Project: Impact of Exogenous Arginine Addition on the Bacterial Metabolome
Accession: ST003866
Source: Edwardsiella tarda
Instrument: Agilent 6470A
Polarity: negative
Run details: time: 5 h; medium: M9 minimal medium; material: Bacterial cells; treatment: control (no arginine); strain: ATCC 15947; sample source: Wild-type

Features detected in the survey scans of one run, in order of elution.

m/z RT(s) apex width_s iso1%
127.0024 40 5.6e5 37 -
376.8120 40 5.4e5 13 -
136.9085 41 4.7e6 18 -
138.9056 41 1.6e6 17 -
326.9028 41 1.4e6 28 -
197.8889 41 1.3e6 15 -
316.8005 41 1.1e6 10 -
190.9440 41 6.3e5 5 -
128.8768 42 1.1e6 24 -
172.8668 43 2.2e6 22 -
126.8797 43 1.7e6 22 -
248.8866 43 7.3e5 27 -
170.8698 43 3.2e6 24 -
430.0106 43 1.2e6 24 -
330.8256 43 5.3e5 29 -
179.9017 43 5.3e5 31 -
362.7832 45 9.4e5 16 17
362.8749 46 1.6e6 42 24
190.8769 47 5.6e5 4 -
105.0180 49 3.6e6 50 -
290.8534 49 2.6e6 30 14
135.0286 49 1.0e6 6 -
234.7608 49 6.1e5 22 -
294.8301 50 6.8e5 30 -
357.8383 50 6.6e5 34 -
159.8857 50 4.9e5 25 -
190.8796 51 5.4e5 7 -
190.9382 51 5.0e5 20 -
230.7657 54 5.2e5 22 -
138.8589 55 1.0e6 37 -
385.8324 55 5.6e5 32 -
232.7634 55 8.8e5 23 -
136.8932 55 5.0e5 16 -
118.9255 58 1.2e6 15 -
136.8931 60 5.0e5 4 -
348.8586 60 1.8e6 74 -
274.8585 61 7.3e5 36 -
311.8514 63 1.3e6 31 -
116.9293 64 2.7e6 7 -
309.8559 64 3.7e6 31 -
146.9223 64 1.7e6 45 -
500.7840 64 6.3e5 26 -
218.8529 64 4.9e5 31 -
194.9234 65 2.9e6 45 -
118.9255 65 1.4e6 11 -
116.9038 65 6.1e5 10 -
337.8882 67 6.3e5 7 -
365.8834 68 4.4e6 5 8
164.9263 68 4.2e6 5 -
242.9430 68 3.5e6 9 -
146.9600 68 3.3e6 5 -
291.8833 68 2.9e6 5 -
246.8859 68 2.6e6 5 -
288.9361 68 2.0e6 4 14
193.9259 68 1.8e6 5 -
437.8133 68 1.8e6 5 13
310.8556 68 1.4e6 5 18
275.9056 68 1.3e6 5 15
166.9233 68 1.3e6 5 -
178.9480 68 1.2e6 5 -
324.8813 68 1.2e6 5 -
204.9659 68 1.2e6 5 -
388.8734 68 1.1e6 8 -
421.8409 68 1.0e6 4 -
450.8437 68 9.4e5 4 -
359.8705 68 8.4e5 8 -
178.8640 68 8.2e5 5 -
333.8942 68 7.4e5 5 -
198.9217 68 7.1e5 5 -
323.8841 68 6.8e5 3 -
466.8160 68 6.7e5 5 -
468.8159 68 6.6e5 5 -
134.8738 68 6.5e5 5 -
234.9766 68 6.3e5 5 -
130.9824 68 6.3e5 5 -
149.9357 68 6.1e5 5 -
434.8701 68 6.0e5 3 -
319.8887 68 6.0e5 5 -
118.9649 68 5.9e5 5 -
226.9653 68 5.6e5 10 -
148.9485 68 5.4e5 5 -
390.8736 68 4.9e5 8 -
170.8323 69 2.4e6 5 -
168.8352 69 1.5e6 5 -
172.8292 69 1.2e6 5 -
482.8107 69 1.2e6 5 -
180.8611 69 1.0e6 5 -
136.8708 69 7.5e5 5 -
372.9011 69 7.2e5 4 -
369.8603 69 6.4e5 5 -
116.9502 69 5.8e5 16 -
318.8905 69 5.5e5 5 -
505.8008 69 5.0e5 8 -
353.8551 70 5.6e5 81 -
116.9295 71 2.5e6 2 -
116.9323 71 7.1e5 5 -
179.9353 73 2.0e6 55 -
128.9583 74 3.9e6 14 -
326.9028 74 2.9e6 4 -
420.8405 74 2.7e6 6 -
